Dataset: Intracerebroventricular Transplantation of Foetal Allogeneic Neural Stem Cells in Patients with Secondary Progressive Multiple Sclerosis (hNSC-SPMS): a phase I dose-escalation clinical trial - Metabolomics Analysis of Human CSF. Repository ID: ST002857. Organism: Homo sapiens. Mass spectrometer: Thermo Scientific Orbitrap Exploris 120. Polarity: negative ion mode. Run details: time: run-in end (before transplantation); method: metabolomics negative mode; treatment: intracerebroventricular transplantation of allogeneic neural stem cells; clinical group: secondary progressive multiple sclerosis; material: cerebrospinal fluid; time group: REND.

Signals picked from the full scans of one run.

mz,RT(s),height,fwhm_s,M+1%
418.3255,225,4.9e5,7,-
329.2883,225,3.0e5,3,-
281.2486,225,2.5e5,4,-
121.0295,225,2.0e5,3,-
670.1213,225,1.9e5,3,-
519.1037,225,1.9e5,2,41
222.1249,225,1.8e5,6,-
671.1183,225,1.5e5,2,-
311.0993,225,1.1e5,3,-
403.3248,225,9.7e4,3,-
187.0725,225,8.7e4,2,-
165.0557,225,8.4e4,3,-
245.1029,225,8.2e4,2,-
159.0411,225,8.1e4,2,-
672.1492,225,8.1e4,3,-
300.1025,225,7.8e4,4,-
443.1414,225,7.8e4,3,-
112.0153,225,7.7e4,2,-
155.0018,225,1.5e6,2,-
128.0353,225,1.2e6,1,-
103.0401,225,1.2e6,2,-
669.1749,225,7.5e5,2,51
216.0626,225,2.9e5,1,-
232.9246,225,2.9e5,1,-
94.9806,225,2.8e5,3,-
92.9280,225,2.7e5,4,-
170.0071,225,2.7e5,2,-
371.0658,225,2.4e5,2,-
846.6227,225,2.0e5,4,54
185.0431,225,1.8e5,2,-
656.1593,225,1.6e5,4,-
729.1415,225,1.4e5,3,65
215.0924,225,1.3e5,2,-
314.9280,225,1.2e5,1,-
202.0469,225,1.2e5,1,-
131.0350,225,1.1e5,5,-
341.1089,225,1.1e5,2,-
401.1303,225,1.0e5,1,-
140.9861,225,9.7e4,3,-
176.8842,225,9.6e4,2,-
818.5920,225,9.0e4,3,-
72.9931,225,8.1e4,4,-
547.4223,225,7.9e4,3,-
171.0663,225,7.9e4,2,-
683.1723,225,7.8e4,8,-
743.1942,225,7.5e4,3,-
582.1412,225,7.3e4,3,-
203.0561,225,6.6e4,2,-
65.0145,226,4.3e5,21,-
103.0037,226,3.1e5,2,-
172.9579,226,3.1e5,1,-
129.0557,226,2.9e5,5,-
179.0350,226,2.7e5,2,-
117.0193,226,2.1e5,2,-
116.0354,226,1.8e5,2,-
201.9061,226,1.4e5,3,-
536.3809,226,1.2e5,5,-
118.9695,226,1.2e5,7,-
198.9316,226,8.8e4,3,-
236.9923,226,8.6e4,1,-
465.1095,226,8.2e4,8,-
433.0666,226,7.1e4,2,-
130.9573,226,6.9e4,3,-
136.8917,226,7.1e5,4,-
160.9355,226,3.1e5,2,-
147.9465,226,2.6e5,9,-
167.8366,226,2.4e5,1,-
403.3065,226,2.4e5,4,-
94.9251,226,2.1e5,4,-
871.6908,226,1.6e5,3,62
657.1565,226,1.5e5,2,-
705.0971,226,1.5e5,3,61
75.0088,226,1.4e5,4,-
161.9136,226,1.4e5,4,-
132.9002,226,1.3e5,3,-
403.2702,226,1.1e5,6,-
137.8919,226,1.0e5,1,-
687.5788,226,8.8e4,4,-
419.3285,226,6.8e4,7,-
655.1592,226,3.5e5,3,-
223.7984,226,3.4e5,2,-
221.8005,226,3.1e5,2,-
212.8347,226,2.8e5,2,-
214.8329,226,2.3e5,2,-
169.8336,226,2.3e5,1,-
820.6073,226,1.4e5,2,58
149.9447,226,1.3e5,3,-
216.8303,226,1.1e5,1,-
173.0819,226,2.2e5,2,-
170.8332,226,2.0e5,1,-
225.7959,226,1.7e5,2,-
168.8363,226,1.3e5,1,-
172.8301,226,8.4e4,2,-
521.1373,227,1.4e6,23,35
187.0976,227,2.9e5,2,-
208.9346,227,1.9e5,2,-
145.0506,227,1.6e5,3,-
247.8429,227,9.9e4,2,-
245.8450,227,9.7e4,2,-
210.9314,227,8.8e4,2,-
286.9120,227,8.6e4,1,-
361.2595,227,7.5e4,10,-
201.0255,227,1.2e6,1,5
234.9758,227,5.9e5,2,8
217.0031,227,5.7e5,1,-
146.9660,227,3.8e5,2,-
235.9737,227,3.7e5,2,-
223.0206,227,3.0e5,1,-
119.9470,227,2.0e5,3,-
305.0231,227,1.7e5,1,-
187.0098,227,1.6e5,1,-
202.0263,227,1.5e5,1,-
174.0020,227,1.2e5,1,-
143.0714,227,1.2e5,7,-
202.9875,227,1.1e5,1,-
291.0074,227,1.0e5,2,-
283.0285,227,1.0e5,1,-
100.9336,227,9.7e4,2,-
171.0275,227,8.5e4,1,-
121.9441,227,6.6e4,2,-
209.0043,227,6.5e4,2,-
156.9909,228,3.4e5,2,-
269.2122,228,2.3e5,5,26
157.0870,228,2.2e5,8,-
124.0016,228,8.1e4,2,-
315.1813,228,6.6e4,1,-
196.9015,228,6.2e5,2,-
171.1027,228,3.8e5,2,7
149.0608,228,2.2e5,6,-
272.8832,228,2.1e5,1,-
185.1183,228,1.5e5,3,-
297.2435,228,1.3e5,3,-
504.1219,228,6.7e4,5,-
173.1183,228,6.7e4,2,-
200.8929,228,1.2e6,1,-
277.8744,228,5.5e5,1,-
101.0244,228,4.3e5,5,-
118.9244,228,4.3e5,1,-
176.9492,228,3.0e5,2,-
122.9695,228,2.2e5,1,-
242.1761,228,1.3e5,1,-
174.9537,228,1.0e5,1,-
524.1343,228,7.9e4,14,-
199.1340,228,7.9e4,3,-
279.8703,228,7.8e4,1,-
98.9719,228,9.4e5,2,-
180.9406,228,3.7e5,1,-
278.8704,228,3.3e5,1,-
96.9763,228,1.9e5,2,-
156.9973,228,1.7e5,2,-
356.8475,228,1.6e5,2,27
213.1496,228,1.4e5,1,-
137.8918,228,1.2e5,2,-
311.1688,228,1.2e5,2,-
416.8144,228,1.2e5,1,-
202.9289,228,1.2e5,2,-
436.8205,228,9.6e4,1,-
318.8849,228,8.7e4,1,-
161.9136,228,7.3e4,2,-
96.9601,229,1.2e6,2,-
136.8917,229,1.0e6,4,-
178.9449,229,5.0e5,2,-
135.8948,229,3.8e5,3,-
236.9160,229,2.5e5,2,-
132.9002,229,1.9e5,2,-
290.9033,229,1.5e5,2,-
158.9931,229,1.3e5,2,-
122.0724,229,1.3e5,2,-
316.8900,229,1.2e5,2,-
216.9094,229,1.0e5,1,-
292.8997,229,9.9e4,2,-
238.8915,229,9.0e4,2,-
325.1844,229,8.5e4,2,-
260.8734,229,8.3e4,2,-
240.9081,229,7.6e4,2,-
256.9223,229,7.1e4,2,-
179.9445,229,6.5e4,1,-
238.9120,229,2.4e5,2,-
143.1078,229,1.1e5,5,-
173.0091,229,7.0e4,3,-
317.9222,229,6.5e4,2,-
257.1758,229,5.3e5,1,-
157.1234,229,4.8e5,2,9
88.9880,229,3.8e5,4,-
352.8561,229,2.9e5,2,21
118.9269,229,1.7e5,4,-
340.7960,229,8.0e4,6,-
239.8714,229,7.6e4,10,-
236.8787,229,6.9e4,6,-
338.7952,229,6.7e4,3,-
234.8721,229,1.4e5,5,-
162.8935,229,1.3e5,31,-
203.8689,229,8.4e4,4,-
205.8671,229,8.2e4,4,-
171.1391,230,5.3e5,2,12
242.8726,230,8.6e4,5,-
236.8705,230,8.4e4,5,-
155.0018,230,6.3e5,18,-
240.8708,230,2.3e5,6,-
238.8701,230,1.7e5,5,-
